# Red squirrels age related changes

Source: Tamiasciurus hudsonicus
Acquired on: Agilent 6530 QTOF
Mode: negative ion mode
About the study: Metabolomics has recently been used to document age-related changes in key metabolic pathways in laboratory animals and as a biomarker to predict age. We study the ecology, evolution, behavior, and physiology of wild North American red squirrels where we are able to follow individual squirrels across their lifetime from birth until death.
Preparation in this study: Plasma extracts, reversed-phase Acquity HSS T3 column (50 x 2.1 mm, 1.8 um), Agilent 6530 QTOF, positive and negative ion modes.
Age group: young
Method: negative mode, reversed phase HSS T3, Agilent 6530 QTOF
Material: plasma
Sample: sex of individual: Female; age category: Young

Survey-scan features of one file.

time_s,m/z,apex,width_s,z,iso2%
1483,574.497,1.2e4,4,1,41
1483,131.944,7.6e3,6,-,-
1484,772.530,3.6e4,7,1,20
1484,752.525,3.5e4,4,1,17
1484,778.559,1.7e4,5,1,19
1486,854.592,3.6e4,5,1,17
1487,816.577,5.0e4,4,1,-
1487,698.514,9.9e3,4,1,15
1488,728.527,1.3e4,4,1,17
1488,173.930,9.1e3,9,-,-
1489,897.567,6.9e3,6,-,-
1489,828.578,1.9e5,5,1,14
1489,818.554,1.8e4,5,1,45
1490,740.525,9.0e4,4,1,12
1491,812.582,7.0e3,5,1,15
1492,760.529,1.2e4,4,1,17
1492,790.542,7.1e3,6,1,-
1493,748.530,4.8e4,4,1,13
1493,724.529,1.2e4,8,-,-
1494,804.578,1.9e5,5,1,13
1494,794.548,1.9e4,6,1,43
1494,774.545,6.7e3,4,1,16
1494,716.525,1.7e4,4,1,13
1495,872.564,1.6e4,7,1,15
1495,435.346,1.2e4,4,1,6
1495,496.286,8.2e3,5,1,14
1496,367.359,3.5e4,4,1,4
1496,540.313,1.0e4,4,1,15
1498,217.952,1.6e4,17,1,6
1498,736.529,1.1e4,5,1,16
1499,838.598,1.7e4,5,1,17
1499,878.593,7.9e4,4,1,19
1499,946.580,1.2e4,4,1,20
1499,868.565,9.1e3,5,1,48
1501,790.541,3.5e4,6,1,17
1502,922.579,1.0e4,4,1,-
1503,748.529,1.0e4,4,1,-
1504,844.563,1.7e4,5,1,46
1504,659.489,1.2e4,4,1,15
1504,726.544,9.0e3,4,1,14
1504,774.544,6.7e3,5,1,24
1504,854.594,3.0e5,5,1,14
1505,736.529,1.6e4,5,1,-
1507,766.541,5.3e5,5,1,12
1507,738.542,8.7e3,5,1,19
1508,762.543,6.2e3,5,1,21
1509,830.594,2.6e5,7,1,14
1509,833.592,7.5e3,6,-,-
1510,742.542,6.7e5,4,1,11
1510,820.565,1.7e4,12,1,46
1511,724.530,8.8e4,4,1,13
1512,610.542,1.5e4,4,1,11
1513,898.580,1.4e4,9,1,-
1514,880.607,1.4e4,5,1,29
1518,818.592,1.2e4,6,1,-
1518,217.952,1.6e4,59,1,-
1518,173.958,6.8e3,9,-,-
1521,814.597,6.0e3,5,1,21
1522,726.545,1.5e4,5,1,13
1523,774.545,2.9e4,6,1,-
1523,868.607,1.3e4,5,1,19
1524,790.596,6.4e3,5,1,-
1525,803.629,2.0e4,5,1,15
1526,173.929,1.2e4,5,-,-
1526,129.936,1.1e4,40,-,-
1527,844.607,1.0e4,6,-,-
1527,880.608,3.1e4,5,1,18
1528,838.597,6.1e3,5,1,-
1528,792.556,1.3e4,5,1,-
1529,173.929,1.0e4,8,-,-
1529,856.609,7.8e4,9,1,15
1529,846.583,9.4e3,10,1,42
1530,750.546,1.1e5,5,1,13
1530,924.594,1.1e4,10,1,-
1530,768.555,7.9e3,8,1,18
1531,868.608,1.8e4,6,1,20
1533,806.592,1.3e4,6,1,17
1534,776.561,1.2e4,5,1,15
1535,726.545,2.4e4,5,1,14
1535,912.593,7.2e3,6,1,26
1536,844.607,2.9e4,6,1,21
1540,840.613,1.8e4,5,1,15
1543,752.560,3.8e4,5,1,13
1544,832.608,1.1e5,7,1,14
1544,900.594,1.6e4,9,1,17
1544,173.929,1.3e4,7,-,-
1545,744.555,2.3e4,4,1,12
1545,822.578,1.3e4,8,1,-
1545,816.612,8.8e3,7,1,18
1545,882.622,6.1e3,7,1,-
1546,728.561,3.1e4,5,1,12
1550,855.659,1.0e4,6,1,19
1555,395.390,9.3e3,5,1,-
1556,817.642,6.2e3,7,1,17
1562,882.623,1.9e4,6,1,18
1567,858.623,2.5e4,14,1,19
1567,926.610,7.2e3,14,1,-
1571,628.545,1.6e4,6,1,38
1571,724.520,1.4e4,6,1,21
1571,638.574,7.1e3,6,1,11
1589,831.660,2.5e4,7,1,16
1590,899.647,7.0e3,7,1,19
1590,173.926,6.9e3,21,-,-
1598,857.676,1.7e4,7,1,19
1603,770.562,1.8e4,6,1,21
1630,845.676,1.4e4,8,1,18
1647,784.576,1.1e4,8,1,23
1655,752.550,1.8e4,7,1,20
1655,656.576,1.0e4,7,1,42
1669,474.286,7.9e3,37,-,-
1671,473.283,2.7e4,35,-,-
1679,859.692,1.4e4,9,1,18
1693,754.566,6.4e3,7,1,23
1701,798.592,9.7e3,8,1,23
1710,766.566,1.6e4,8,1,21
1710,670.592,9.5e3,8,1,43
1720,835.535,6.5e3,81,-,-
1775,780.582,2.3e4,9,1,22
1775,684.607,1.4e4,9,1,46
